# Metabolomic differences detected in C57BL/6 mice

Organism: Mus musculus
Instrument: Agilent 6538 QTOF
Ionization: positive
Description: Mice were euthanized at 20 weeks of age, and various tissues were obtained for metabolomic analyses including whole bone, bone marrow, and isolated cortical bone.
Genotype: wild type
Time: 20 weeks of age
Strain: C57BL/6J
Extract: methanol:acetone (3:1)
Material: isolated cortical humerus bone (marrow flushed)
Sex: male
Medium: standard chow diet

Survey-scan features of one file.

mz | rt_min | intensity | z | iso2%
904.135 | 4.09 | 5.0e3 | - | -
1039.065 | 4.09 | 4.9e3 | - | -
1230.028 | 4.09 | 4.6e3 | - | -
275.009 | 4.09 | 4.6e3 | - | -
1192.072 | 4.09 | 4.6e3 | - | -
598.952 | 4.09 | 4.6e3 | - | -
914.055 | 4.09 | 4.6e3 | - | -
1126.995 | 4.09 | 4.5e3 | - | -
777.062 | 4.09 | 4.5e3 | - | -
1089.080 | 4.09 | 4.5e3 | - | -
562.995 | 4.09 | 4.4e3 | - | -
1025.088 | 4.09 | 4.3e3 | - | -
376.046 | 4.09 | 4.2e3 | - | -
781.119 | 4.09 | 4.2e3 | - | -
1029.146 | 4.09 | 4.1e3 | - | -
731.967 | 4.09 | 4.1e3 | - | -
1120.987 | 4.09 | 3.7e3 | - | -
1164.081 | 4.09 | 3.7e3 | - | -
415.995 | 4.09 | 3.6e3 | - | -
942.080 | 4.09 | 3.6e3 | - | -
920.105 | 4.09 | 3.6e3 | - | -
1051.129 | 4.09 | 3.5e3 | - | -
1186.063 | 4.09 | 3.5e3 | - | -
276.082 | 4.09 | 3.5e3 | - | -
1252.012 | 4.09 | 3.5e3 | - | -
926.116 | 4.09 | 3.4e3 | - | -
288.989 | 4.09 | 3.4e3 | - | -
1142.966 | 4.09 | 3.3e3 | - | -
1144.967 | 4.09 | 3.2e3 | - | -
1164.947 | 4.09 | 3.2e3 | - | -
1210.043 | 4.09 | 3.2e3 | - | -
1224.018 | 4.09 | 3.1e3 | - | -
995.973 | 4.09 | 3.1e3 | - | -
964.068 | 4.09 | 3.1e3 | - | -
1069.058 | 4.09 | 3.1e3 | - | -
561.997 | 4.09 | 3.1e3 | - | -
1099.006 | 4.09 | 3.0e3 | - | -
1188.054 | 4.09 | 2.8e3 | - | -
576.969 | 4.09 | 2.6e3 | - | -
1254.009 | 4.09 | 2.6e3 | - | -
